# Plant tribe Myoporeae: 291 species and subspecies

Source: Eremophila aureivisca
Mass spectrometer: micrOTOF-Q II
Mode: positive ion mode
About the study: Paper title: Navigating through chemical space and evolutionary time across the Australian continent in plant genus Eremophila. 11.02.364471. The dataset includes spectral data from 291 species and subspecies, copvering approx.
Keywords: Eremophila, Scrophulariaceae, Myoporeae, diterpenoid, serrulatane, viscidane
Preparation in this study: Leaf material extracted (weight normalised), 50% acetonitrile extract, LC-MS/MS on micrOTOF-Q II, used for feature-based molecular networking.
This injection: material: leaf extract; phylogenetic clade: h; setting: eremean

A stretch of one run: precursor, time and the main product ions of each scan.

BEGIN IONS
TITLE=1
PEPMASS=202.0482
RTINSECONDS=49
56.9672 9
69.0326 22
89.0074 15
93.0103 9
95.0068 8
98.0174 10
98.9753 100
99.0167 10
101.0047 9
102.0155 23
107.0179 20
110.9777 14
111.0209 16
112.9925 14
116.9837 11
120.0256 28
124.9918 19
125.0165 17
129.0314 17
138.0365 11
143.0047 9
161.0230 9
END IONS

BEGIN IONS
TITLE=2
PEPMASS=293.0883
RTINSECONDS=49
98.9754 5
119.0183 5
120.0247 10
125.0127 5
129.0316 10
134.0252 6
139.0340 5
141.0277 4
147.0329 9
148.0344 5
150.0375 4
153.0350 4
156.0368 25
157.0368 5
162.0388 5
165.0427 10
171.0406 32
184.0505 14
193.0571 24
202.0598 100
203.0640 7
221.0361 7
END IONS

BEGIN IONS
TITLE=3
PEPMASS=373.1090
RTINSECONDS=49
85.0306 7
97.0272 7
127.0368 7
132.9234 4
145.0488 10
156.0355 14
162.0357 7
171.0445 7
183.0409 9
191.0479 5
192.0471 74
193.0506 4
194.0733 28
201.0508 100
202.0536 14
210.0572 10
221.0355 11
239.0451 9
281.0562 21
282.0798 28
283.0431 4
283.0886 16
END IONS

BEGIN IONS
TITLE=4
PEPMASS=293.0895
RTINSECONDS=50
69.0352 6
102.0141 5
116.0155 6
120.0236 7
129.0287 9
132.0229 5
134.0237 8
138.0260 6
141.0309 13
145.0330 5
147.0322 10
150.0392 8
153.0277 7
156.0370 24
157.0407 6
162.0342 11
165.0386 7
171.0420 26
193.0539 21
202.0595 100
203.0581 6
221.0318 5
END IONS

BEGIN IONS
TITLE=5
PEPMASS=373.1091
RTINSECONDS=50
69.0315 6
85.0258 16
97.0268 9
127.0393 16
150.0347 6
156.0392 9
171.0486 6
177.0508 5
183.0482 6
192.0467 59
193.0487 7
194.0701 31
194.1271 5
201.0523 100
202.0535 19
210.0526 7
221.0363 9
239.0421 8
281.0536 28
282.0779 41
283.0735 8
293.0550 7
END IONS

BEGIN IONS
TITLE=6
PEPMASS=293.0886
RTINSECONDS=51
98.0179 5
98.9730 5
111.0251 5
120.0250 9
123.0274 6
126.0508 5
130.0446 6
132.0191 6
141.0276 16
148.0409 6
154.0373 6
156.0379 26
162.0351 15
163.0445 7
166.0865 5
171.0416 22
173.0307 5
184.0490 11
193.0529 23
194.0500 7
202.0612 100
221.0302 7
END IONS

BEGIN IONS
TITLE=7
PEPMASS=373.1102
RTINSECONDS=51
69.0312 9
85.0266 13
97.0311 9
120.0794 9
122.0227 10
127.0402 8
134.0189 7
145.0443 5
156.0369 7
160.0328 5
162.0360 8
171.0462 7
192.0479 43
194.0783 13
201.0519 100
202.0580 17
209.0351 6
210.0528 9
221.0339 14
239.0425 7
281.0603 20
282.0779 19
END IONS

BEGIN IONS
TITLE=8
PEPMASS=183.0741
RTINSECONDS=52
61.0285 5
69.0333 100
70.0429 9
71.0476 10
73.0305 16
77.0379 5
81.0338 6
83.0490 29
85.0275 46
87.0464 12
91.0527 19
93.0826 4
95.0528 12
98.9829 5
99.0422 19
101.0745 4
104.1030 6
111.0438 12
119.0501 11
122.0630 5
125.0006 7
136.0734 10
END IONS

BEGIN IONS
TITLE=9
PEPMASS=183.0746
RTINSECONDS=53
56.9665 5
60.0818 5
61.0267 15
65.0382 4
69.0335 100
73.0287 16
81.0324 12
83.0486 30
85.0287 24
87.0435 7
91.0539 27
95.0509 9
99.0444 9
103.0391 4
111.0416 7
119.0486 8
123.0454 11
129.0500 7
134.0736 4
136.0783 13
147.0459 4
END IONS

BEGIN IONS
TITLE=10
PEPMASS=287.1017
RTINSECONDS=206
69.0347 18
73.0267 5
77.0382 11
83.0515 11
85.0289 10
99.0522 7
105.0339 100
130.0799 5
147.0678 11
153.0847 7
177.0530 6
END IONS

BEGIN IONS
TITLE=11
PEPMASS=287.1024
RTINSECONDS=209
69.0342 14
77.0383 5
83.0490 10
99.0450 9
103.0356 6
105.0342 100
106.0379 9
111.0394 5
129.0574 8
END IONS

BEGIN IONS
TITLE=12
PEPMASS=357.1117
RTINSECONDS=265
117.0308 5
145.0309 20
148.0794 3
151.0924 5
177.0550 100
178.0576 16
195.0699 3
END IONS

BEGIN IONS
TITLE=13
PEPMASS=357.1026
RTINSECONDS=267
109.0250 5
145.0279 20
177.0547 100
178.0581 11
179.0643 4
321.0973 5
END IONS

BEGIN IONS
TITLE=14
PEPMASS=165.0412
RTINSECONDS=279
77.0364 6
89.0372 5
91.0540 100
92.0575 5
119.0474 79
120.0576 7
121.0679 7
135.0465 7
147.0492 18
END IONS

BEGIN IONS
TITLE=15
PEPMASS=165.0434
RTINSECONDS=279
65.0369 17
69.0346 6
89.0398 7
91.0547 100
95.0495 8
119.0490 99
120.0539 5
147.0441 28
148.0426 5
END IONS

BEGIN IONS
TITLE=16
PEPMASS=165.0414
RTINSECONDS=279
65.0393 9
77.0402 7
91.0536 100
92.0580 8
109.0853 4
117.0356 5
119.0504 62
120.0539 7
121.0611 5
123.0406 5
147.0427 18
END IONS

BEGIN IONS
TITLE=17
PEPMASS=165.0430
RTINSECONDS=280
65.0400 17
77.0409 5
89.0365 4
89.0647 4
91.0558 100
92.0606 4
119.0491 71
119.0985 4
120.0530 4
121.0640 4
147.0456 22
148.0521 3
END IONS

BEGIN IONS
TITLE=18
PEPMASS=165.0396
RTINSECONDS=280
65.0395 6
77.0403 5
90.0419 5
91.0544 100
92.0602 8
95.0473 9
119.0484 57
120.0532 8
121.0598 4
135.0433 5
147.0429 27
END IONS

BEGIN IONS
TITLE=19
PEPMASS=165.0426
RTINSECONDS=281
65.0377 13
77.0376 5
89.0447 4
90.0422 3
91.0551 100
92.0548 9
95.0486 8
119.0490 69
120.0545 6
147.0436 14
END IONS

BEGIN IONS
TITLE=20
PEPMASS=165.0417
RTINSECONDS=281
65.0374 11
77.0380 4
89.0431 4
91.0542 100
92.0555 7
95.0512 4
119.0487 82
120.0611 5
147.0442 39
END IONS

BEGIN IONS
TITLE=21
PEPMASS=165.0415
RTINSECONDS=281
65.0397 14
77.0353 5
89.0393 7
90.0419 3
91.0542 100
92.0563 10
95.0518 3
119.0492 82
120.0526 7
147.0437 23
148.0442 6
END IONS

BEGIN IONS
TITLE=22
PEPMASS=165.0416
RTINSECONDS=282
65.0381 16
77.0383 6
89.0449 7
90.9752 3
91.0545 100
92.0535 3
95.0489 5
117.0293 4
119.0488 99
120.0533 10
121.0667 5
147.0416 23
148.0438 5
END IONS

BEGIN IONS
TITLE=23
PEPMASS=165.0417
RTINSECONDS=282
65.0379 11
89.0368 6
91.0541 100
92.0569 8
119.0500 50
119.1020 4
120.0507 6
121.0626 3
135.0427 3
147.0448 17
END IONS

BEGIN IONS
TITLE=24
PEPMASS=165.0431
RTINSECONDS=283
65.0397 9
77.0380 4
91.0534 100
95.0492 7
119.0485 68
120.0559 3
147.0428 26
END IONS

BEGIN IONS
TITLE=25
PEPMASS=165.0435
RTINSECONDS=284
65.0415 7
89.0402 6
90.0431 4
91.0544 100
92.0565 6
95.0510 5
119.0493 55
120.0516 5
147.0434 22
END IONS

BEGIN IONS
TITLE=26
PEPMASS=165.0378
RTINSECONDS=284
65.0377 4
77.0401 4
91.0541 100
92.0581 10
95.0471 6
107.0732 4
119.0484 60
120.0500 3
121.0646 4
147.0430 25
END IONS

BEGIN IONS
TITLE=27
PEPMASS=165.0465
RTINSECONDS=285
65.0381 11
66.0480 3
77.0395 6
89.0372 4
89.0746 3
91.0542 100
92.0566 11
95.0479 8
109.0582 5
119.0479 78
120.0509 6
147.0461 21
148.0439 3
END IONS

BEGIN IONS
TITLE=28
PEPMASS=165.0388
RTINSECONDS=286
65.0388 12
77.0387 6
78.0419 5
89.0428 3
90.0451 4
91.0547 100
91.0987 5
92.0580 11
103.0489 4
119.0485 98
119.1012 3
120.0519 10
147.0431 21
148.0505 4
END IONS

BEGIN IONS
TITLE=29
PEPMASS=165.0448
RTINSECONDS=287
65.0400 8
77.0401 3
89.0375 7
91.0542 100
92.0564 8
95.0506 5
119.0489 77
120.0527 10
147.0465 19
END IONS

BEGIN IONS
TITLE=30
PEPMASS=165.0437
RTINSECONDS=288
65.0383 6
89.0390 4
91.0543 100
92.0587 7
95.0499 11
119.0487 80
120.0517 6
147.0431 17
END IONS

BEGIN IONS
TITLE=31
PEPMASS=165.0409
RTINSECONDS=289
65.0383 15
77.0410 3
91.0544 100
92.0603 7
95.0526 4
119.0487 71
120.0530 9
147.0419 25
END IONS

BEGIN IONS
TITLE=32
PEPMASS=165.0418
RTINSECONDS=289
65.0392 10
77.0420 4
89.0383 5
91.0540 100
92.0559 7
119.0496 65
120.0531 7
147.0430 17
END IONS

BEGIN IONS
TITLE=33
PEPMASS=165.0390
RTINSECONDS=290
65.0389 14
89.0380 3
91.0547 100
92.0584 8
95.0466 4
119.0502 67
120.0510 4
147.0428 23
END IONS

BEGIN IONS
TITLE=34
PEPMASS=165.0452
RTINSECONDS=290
65.0393 8
77.0374 3
91.0538 100
92.0578 4
95.0483 3
119.0491 79
120.0547 8
135.0385 3
147.0438 25
148.0481 8
END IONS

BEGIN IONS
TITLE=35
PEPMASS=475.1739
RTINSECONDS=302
109.0328 5
121.0610 9
127.0388 6
131.0498 8
149.0572 7
149.0936 8
163.0399 6
177.0565 100
178.0580 16
339.0980 10
339.1670 5
END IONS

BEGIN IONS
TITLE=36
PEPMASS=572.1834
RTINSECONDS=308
135.0869 3
177.0558 100
178.0580 15
195.0633 5
321.0964 6
339.1039 20
340.1176 5
END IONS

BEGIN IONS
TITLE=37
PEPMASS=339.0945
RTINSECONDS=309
69.0326 5
81.0323 18
85.0274 6
91.0489 5
117.0275 6
137.0637 5
145.0295 20
146.0343 6
149.0700 6
162.1032 5
177.0568 100
178.0600 8
195.0697 8
305.1882 6
END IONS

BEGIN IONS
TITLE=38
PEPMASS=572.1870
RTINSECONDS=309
145.0297 3
177.0540 100
178.0592 12
195.0661 4
321.0989 4
339.1079 23
339.1536 8
END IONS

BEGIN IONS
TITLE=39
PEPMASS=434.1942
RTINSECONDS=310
77.0391 5
93.0723 7
103.0535 43
105.0464 6
121.0641 100
122.0688 10
131.0476 79
149.0584 77
150.0639 13
186.1273 6
219.1008 33
236.1467 6
237.1087 7
END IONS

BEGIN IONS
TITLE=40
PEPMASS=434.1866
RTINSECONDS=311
77.0374 7
91.0520 9
93.0704 8
103.0542 44
105.0387 5
121.0649 99
122.0651 13
131.0487 76
132.0510 5
149.0603 100
150.0614 12
219.1024 50
248.9868 6
END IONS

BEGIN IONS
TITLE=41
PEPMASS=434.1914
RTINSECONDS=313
79.0547 5
91.0532 5
93.0701 23
94.0711 4
103.0548 47
104.0570 11
109.0293 7
121.0662 74
122.0711 6
123.0656 5
127.0447 6
131.0484 59
132.0506 9
145.0518 12
149.0593 100
150.0618 8
185.1223 6
219.1027 33
220.1008 13
237.1073 5
251.1619 4
293.0888 6
END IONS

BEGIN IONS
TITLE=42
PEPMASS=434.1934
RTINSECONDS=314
79.0513 5
93.0697 9
95.0463 7
103.0546 74
104.0493 6
121.0653 99
122.0609 9
131.0500 79
132.0539 7
145.0557 11
149.0592 100
150.0641 21
197.1100 5
219.1062 34
220.1024 10
237.1069 7
257.0676 5
299.9330 5
381.1407 6
END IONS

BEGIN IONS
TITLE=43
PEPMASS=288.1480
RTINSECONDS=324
80.0499 40
92.0520 33
106.0267 22
106.0655 90
108.0438 28
118.0649 100
119.0838 32
120.0795 38
121.1019 39
132.0755 25
144.0775 22
146.0964 99
147.0920 27
162.0920 64
190.1307 28
208.1094 23
224.1447 56
242.1571 30
252.1387 87
253.1401 25
270.1464 89
271.1581 22
END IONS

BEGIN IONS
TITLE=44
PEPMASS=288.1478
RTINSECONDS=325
79.0537 41
92.0499 43
105.0717 21
106.0663 85
108.0441 27
118.0651 87
120.0791 22
132.0798 20
144.0803 21
146.0971 48
147.0829 44
160.1124 22
162.0905 49
163.0928 24
165.0907 17
190.1150 21
224.1430 51
242.1540 21
252.1379 63
253.1367 39
270.1518 100
271.1471 19
END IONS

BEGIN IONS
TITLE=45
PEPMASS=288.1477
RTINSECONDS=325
79.0543 20
80.0495 22
91.0562 21
92.0517 34
93.0671 30
106.0648 70
108.0436 26
118.0663 100
119.0842 19
123.0424 30
131.0700 19
132.0816 26
144.0791 24
146.0972 67
147.0821 24
160.1120 20
162.0904 48
190.1227 19
224.1391 59
242.1531 19
252.1402 68
270.1497 69
END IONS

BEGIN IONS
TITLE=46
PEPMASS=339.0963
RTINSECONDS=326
81.0342 9
101.0163 6
105.0336 5
105.0902 7
109.0258 8
117.0285 12
131.0827 6
137.0700 8
145.0264 35
177.0522 100
178.0568 10
285.1031 6
END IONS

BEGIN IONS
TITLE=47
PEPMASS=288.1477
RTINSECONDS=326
79.0524 20
92.0497 23
93.0695 15
94.0670 10
105.0702 12
106.0661 51
108.0447 17
118.0644 100
119.0802 16
122.0623 11
123.0459 11
132.0817 15
146.0955 50
147.0850 17
160.1113 15
162.0926 52
164.1091 11
224.1445 40
225.1471 11
252.1394 53
253.1450 15
270.1457 54
END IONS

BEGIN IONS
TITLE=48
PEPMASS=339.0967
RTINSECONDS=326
81.0322 8
97.0336 6
131.0500 5
145.0307 15
146.0280 18
147.0397 8
151.0673 5
177.0572 100
178.0640 7
187.1560 8
195.0845 6
197.1147 6
225.2211 5
END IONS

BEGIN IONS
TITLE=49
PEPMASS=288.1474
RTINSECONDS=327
79.0554 16
80.0485 29
91.0550 17
92.0481 33
93.0682 17
105.0684 19
106.0648 78
108.0432 16
118.0643 100
119.0704 23
120.0798 18
122.0585 16
132.0793 19
146.0961 79
147.0828 28
162.0908 87
163.0932 18
164.1071 18
224.1437 43
242.1561 24
252.1395 63
270.1468 66
END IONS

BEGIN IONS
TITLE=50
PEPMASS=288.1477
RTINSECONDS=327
79.0516 19
92.0482 21
93.0663 23
94.0631 15
105.0689 20
106.0280 27
106.0658 82
108.0441 19
118.0635 100
119.0819 14
121.1055 15
144.0817 14
146.0963 77
147.0803 41
160.1084 18
162.0896 100
163.0931 15
190.1193 17
224.1431 49
242.1554 28
252.1378 63
270.1514 46
END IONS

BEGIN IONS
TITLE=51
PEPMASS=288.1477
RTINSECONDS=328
79.0527 10
91.0534 9
92.0487 12
93.0685 11
105.0693 12
106.0281 12
106.0649 30
118.0635 49
119.0806 13
120.0807 9
121.0997 13
122.0610 9
123.0410 11
146.0971 24
147.0820 22
160.1123 9
162.0917 100
163.0985 13
224.1439 27
242.1531 18
252.1375 30
270.1496 51
END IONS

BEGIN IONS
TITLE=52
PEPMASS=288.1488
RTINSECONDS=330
91.0577 5
92.0496 6
93.0675 6
105.0695 8
106.0271 9
106.0657 16
118.0664 17
119.0778 5
121.0987 6
122.0655 5
131.0772 4
134.0606 4
146.0987 17
147.0812 24
162.0911 100
163.0931 10
190.1216 5
224.1444 16
242.1552 12
252.1344 14
270.1486 19
271.1501 4
END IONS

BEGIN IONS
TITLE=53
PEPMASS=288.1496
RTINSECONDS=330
79.0563 4
91.0535 5
92.0492 9
93.0664 4
105.0721 6
106.0265 9
106.0644 11
118.0651 18
119.0775 5
120.0813 8
121.1012 5
122.0574 5
144.0858 5
146.0956 20
147.0826 14
162.0909 100
163.0939 8
224.1421 13
242.1547 12
252.1363 14
270.1511 20
271.1455 6
END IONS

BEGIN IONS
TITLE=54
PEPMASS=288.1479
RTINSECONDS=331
79.0537 4
91.0568 4
92.0496 5
93.0668 5
95.0841 4
105.0684 7
106.0283 5
106.0659 11
118.0663 10
119.0711 6
120.0802 4
121.0997 7
146.0940 12
147.0803 14
162.0914 100
163.0943 10
168.0846 5
224.1420 16
242.1506 12
243.1535 3
252.1400 12
270.1476 19
END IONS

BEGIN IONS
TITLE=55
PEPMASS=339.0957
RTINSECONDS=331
69.0344 5
81.0317 8
85.0277 5
97.0489 4
109.0265 7
117.0324 11
127.0425 4
145.0289 31
147.0653 4
149.0576 5
177.0544 100
178.0558 11
257.1080 6
321.1125 4
END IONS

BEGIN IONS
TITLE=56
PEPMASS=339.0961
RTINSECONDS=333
69.0308 5
81.0343 6
109.0270 6
129.0761 6
135.0477 5
145.0290 35
155.1026 6
177.0548 100
178.0526 21
183.1403 5
185.0994 7
321.0986 10
END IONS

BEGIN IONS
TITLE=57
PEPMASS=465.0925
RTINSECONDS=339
85.0267 8
97.0280 6
127.0422 7
171.1268 5
287.0551 20
288.0631 9
303.0508 100
303.1551 5
304.0577 13
305.1003 5
END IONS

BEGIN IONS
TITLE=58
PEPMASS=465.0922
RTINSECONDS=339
69.0430 6
81.0318 8
85.0270 15
91.0435 5
97.0636 4
99.0427 8
125.0775 5
127.0366 8
145.0464 12
249.0737 4
283.9930 4
287.0505 21
288.0664 5
303.0504 100
304.0561 21
304.1192 5
END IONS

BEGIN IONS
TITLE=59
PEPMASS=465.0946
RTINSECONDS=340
85.0269 24
105.0314 5
109.0463 5
121.0630 5
127.0395 9
137.0520 5
145.0451 12
249.0646 4
287.0539 27
288.0778 6
301.0621 7
302.0549 4
303.0500 100
303.1462 4
304.0529 31
315.0941 4
END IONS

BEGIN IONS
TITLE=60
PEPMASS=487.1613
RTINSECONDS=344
121.0641 7
145.0303 5
177.0556 100
178.0571 21
195.0758 5
321.0996 8
322.0852 7
339.1046 20
END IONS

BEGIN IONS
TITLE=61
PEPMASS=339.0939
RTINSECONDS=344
81.0348 9
85.0283 5
103.0533 6
109.0255 5
119.0817 4
145.0253 37
146.0332 5
147.0670 6
163.0370 6
166.1149 6
177.0554 100
178.0610 14
185.1083 6
END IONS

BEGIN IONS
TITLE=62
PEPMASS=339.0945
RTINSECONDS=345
69.0340 12
81.0351 7
85.0272 11
105.0350 8
109.0281 9
113.0919 5
127.0423 6
145.0279 44
149.0582 5
165.0444 7
177.0550 100
178.0569 13
195.0785 5
218.1115 5
259.1852 6
289.1435 5
322.0977 5
END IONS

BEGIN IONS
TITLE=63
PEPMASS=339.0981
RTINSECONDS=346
69.0354 8
81.0333 13
85.0264 8
105.0319 6
117.0299 11
121.0599 6
134.0399 7
145.0300 19
163.0379 8
177.0550 100
178.0579 9
206.0825 7
236.0028 6
312.1212 6
313.1117 5
END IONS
